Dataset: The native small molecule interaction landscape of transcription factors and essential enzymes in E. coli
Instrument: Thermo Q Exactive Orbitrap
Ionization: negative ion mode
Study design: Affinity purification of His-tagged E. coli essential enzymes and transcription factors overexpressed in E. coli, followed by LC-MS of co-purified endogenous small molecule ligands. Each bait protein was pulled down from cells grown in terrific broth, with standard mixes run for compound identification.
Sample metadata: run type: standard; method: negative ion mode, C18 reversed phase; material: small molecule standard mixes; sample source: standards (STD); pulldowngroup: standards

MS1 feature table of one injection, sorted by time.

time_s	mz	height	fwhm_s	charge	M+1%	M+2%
266	512.853	2.4e4	13	-	-	-
266	381.084	2.3e4	9	-	-	-
266	414.889	2.2e4	13	-	-	-
266	289.937	2.1e4	13	-	-	-
266	303.068	2.1e4	9	-	-	-
266	366.849	2.0e4	12	-	-	-
267	435.238	9.4e4	8	-	-	-
267	189.091	8.5e4	8	-	-	-
267	222.976	4.5e4	42	-	-	-
267	360.913	3.3e4	19	-	-	-
268	225.110	7.5e4	4	-	-	-
268	417.039	7.1e4	5	-	-	-
268	355.068	6.0e4	4	-	-	-
268	433.222	5.5e4	8	-	-	-
268	310.931	3.9e4	19	-	-	-
268	391.285	3.4e4	4	-	-	-
268	307.041	2.9e4	34	-	-	-
268	202.116	2.5e4	59	-	-	-
269	323.222	7.1e4	15	-	-	-
269	290.934	4.1e4	61	-	-	-
269	436.169	3.7e4	9	-	-	-
269	257.103	3.5e4	28	-	-	-
269	343.176	2.7e4	18	-	-	-
269	359.171	2.5e4	19	-	-	-
270	383.081	1.1e5	8	-	-	-
270	360.087	1.0e5	5	-	-	-
270	313.078	9.6e4	4	-	-	-
270	297.046	9.3e4	4	-	-	-
270	519.226	8.4e4	4	-	-	-
270	655.029	7.6e4	5	-	-	-
270	252.928	4.5e4	21	-	-	-
270	544.079	3.7e4	5	-	-	-
270	503.249	3.4e4	6	-	-	-
270	245.157	3.3e4	20	-	-	-
270	363.087	3.0e4	7	-	-	-
270	201.076	2.4e4	6	-	-	-
270	172.829	2.3e4	6	-	-	-
271	253.123	1.1e5	8	-	-	-
271	249.057	9.4e4	8	-	-	-
271	381.095	8.8e4	6	-	-	-
271	439.982	6.7e4	7	-	-	-
271	587.041	6.5e4	5	-	-	-
271	353.233	4.8e4	15	-	-	-
271	409.129	4.6e4	10	-	-	-
271	200.858	4.6e4	54	-	-	-
271	493.047	4.2e4	4	-	-	-
272	211.589	1.2e5	7	-	-	-
272	638.217	1.0e5	4	1	60	-
272	855.414	1.0e5	5	1	68	-
272	382.171	1.0e5	5	-	-	-
272	403.016	1.0e5	5	-	-	-
272	419.150	9.8e4	3	-	-	-
272	331.152	9.5e4	10	-	-	-
272	423.074	9.1e4	6	-	-	-
272	545.241	9.0e4	10	-	-	-
272	775.222	8.0e4	4	-	-	-
272	287.070	7.8e4	7	-	-	-
272	375.074	7.6e4	6	-	-	-
272	691.258	7.2e4	5	-	-	-
272	511.059	6.8e4	5	-	-	-
272	571.063	6.3e4	8	-	-	-
272	527.030	6.2e4	5	-	-	-
272	413.290	5.7e4	14	-	-	-
272	613.241	5.4e4	6	-	-	-
272	413.255	5.4e4	15	-	-	-
272	244.163	4.9e4	14	-	-	-
272	425.291	4.3e4	55	-	-	-
272	424.091	4.2e4	6	-	-	-
272	439.270	3.3e4	32	-	-	-
272	173.954	3.3e4	30	-	-	-
272	286.043	3.3e4	27	-	-	-
272	222.009	3.2e4	22	-	-	-
272	313.174	3.0e4	8	-	-	-
273	635.236	1.1e5	6	-	-	-
273	243.108	1.1e5	8	-	-	-
273	204.942	1.0e5	146	-	-	-
273	521.082	9.4e4	7	-	-	-
273	425.074	9.3e4	7	-	-	-
273	431.076	9.1e4	7	-	-	-
273	174.950	8.3e4	11	-	-	-
273	417.138	8.1e4	7	-	-	-
273	605.046	7.4e4	9	-	-	-
273	179.034	7.3e4	8	-	-	-
273	321.210	7.3e4	23	-	-	-
273	697.205	7.1e4	7	-	-	-
273	929.351	7.0e4	5	-	-	-
273	405.014	6.6e4	6	-	-	-
273	397.258	6.5e4	9	-	-	-
273	383.093	6.1e4	10	-	-	-
273	437.985	6.0e4	9	-	-	-
273	406.014	5.8e4	6	-	-	-
273	481.105	5.5e4	5	-	-	-
273	389.042	5.4e4	10	-	-	-
273	231.050	4.7e4	92	-	-	-
273	509.063	4.6e4	5	-	-	-
273	316.958	4.4e4	6	-	-	-
273	295.191	4.2e4	9	-	-	-
273	381.264	4.1e4	22	-	-	-
273	248.041	3.6e4	84	-	-	-
273	393.063	3.2e4	9	-	-	-
274	167.143	1.1e5	54	-	-	-
274	418.168	9.1e4	3	-	-	-
274	387.044	7.4e4	12	-	-	-
274	383.243	7.2e4	30	-	-	-
274	307.118	6.0e4	6	-	-	-
274	285.080	4.8e4	40	-	-	-
274	230.938	4.7e4	60	-	-	-
274	310.024	4.7e4	12	-	-	-
274	337.238	4.5e4	11	-	-	-
274	212.969	3.7e4	9	-	-	-
274	162.841	3.4e4	32	-	-	-
274	193.014	3.4e4	55	-	-	-
274	342.145	2.8e4	6	-	-	-
275	271.191	1.2e5	8	-	-	-
275	293.139	1.0e5	4	-	-	-
275	212.137	9.4e4	46	-	-	-
275	233.043	8.0e4	91	-	-	-
275	187.079	7.5e4	16	-	-	-
275	441.104	7.3e4	11	-	-	-
275	355.158	7.3e4	55	-	-	-
275	403.089	7.1e4	11	-	-	-
275	399.275	5.2e4	35	-	-	-
275	669.217	5.2e4	4	-	-	-
275	199.006	4.7e4	171	-	-	-
275	329.197	4.2e4	22	-	-	-
275	309.207	4.2e4	43	-	-	-
275	315.217	3.2e4	21	-	-	-
275	164.838	3.1e4	15	-	-	-
276	290.038	1.1e5	6	-	-	-
276	305.089	9.8e4	6	-	-	-
276	232.046	9.6e4	94	-	-	-
276	415.076	9.2e4	7	-	-	-
276	271.064	9.0e4	5	-	-	-
276	591.200	8.4e4	4	-	-	-
276	663.200	8.2e4	5	-	-	-
276	267.127	7.5e4	4	-	-	-
276	539.259	7.4e4	5	-	-	-
276	266.017	5.3e4	13	-	-	-
276	161.934	5.1e4	26	-	-	-
276	625.182	4.7e4	4	-	-	-
276	455.300	4.1e4	12	-	-	-
277	499.041	8.7e4	7	-	-	-
277	281.039	6.2e4	5	-	-	-
277	273.102	5.5e4	6	-	-	-
277	353.106	5.4e4	6	-	-	-
277	275.090	4.9e4	6	-	-	-
277	485.195	4.9e4	4	-	-	-
277	341.089	4.8e4	6	-	-	-
277	275.057	4.0e4	92	-	-	-
277	235.022	3.8e4	90	-	-	-
277	231.094	3.3e4	6	-	-	-
277	236.986	3.2e4	31	-	-	-
277	475.290	2.7e4	26	-	-	-
278	437.071	8.3e4	9	-	-	-
278	359.055	6.5e4	8	-	-	-
278	421.025	6.3e4	7	-	-	-
278	549.024	5.2e4	5	-	-	-
278	427.132	4.8e4	5	-	-	-
278	405.055	4.1e4	9	-	-	-
278	181.122	3.9e4	23	-	-	-
278	223.006	3.2e4	116	-	-	-
278	173.081	3.1e4	113	-	-	-
278	307.041	3.0e4	32	-	-	-
278	361.052	2.6e4	6	-	-	-
278	158.940	2.6e4	9	-	-	-
279	515.148	3.7e4	5	-	-	-
279	335.222	2.6e4	12	-	-	-
281	267.196	9.2e4	11	-	-	-
281	407.280	6.5e4	6	-	-	-
281	314.046	5.6e4	4	-	-	-
281	199.850	2.0e4	16	-	-	-
282	329.270	6.6e4	8	-	-	-
282	325.164	4.3e4	6	-	-	-
282	427.306	3.9e4	96	-	-	-
282	281.212	3.0e4	45	-	-	-
282	297.170	1.8e4	28	-	-	-
282	485.312	1.7e4	8	-	-	-
282	341.160	1.6e4	7	-	-	-
283	250.063	1.0e5	8	-	-	-
283	183.138	5.7e4	18	-	-	-
283	250.565	5.5e4	5	-	-	-
283	474.286	5.1e4	22	-	-	-
283	303.068	3.0e4	45	-	-	-
283	717.229	2.9e4	5	-	-	-
283	370.891	2.8e4	53	-	-	-
283	229.003	2.7e4	40	-	-	-
283	314.101	1.9e4	31	-	-	-
283	168.835	1.8e4	24	-	-	-
284	284.084	2.1e4	5	-	-	-
284	401.291	2.0e4	17	-	-	-
284	311.150	2.0e4	8	-	-	-
285	457.317	1.8e4	13	-	-	-
286	418.894	5.4e4	64	-	-	-
286	258.906	3.6e4	61	-	-	-
286	291.160	3.6e4	15	-	-	-
286	406.906	3.0e4	56	-	-	-
286	401.254	2.1e4	7	-	-	-
287	369.264	5.4e4	78	-	-	-
287	339.217	2.2e4	41	-	-	-
287	516.826	2.2e4	19	-	-	-
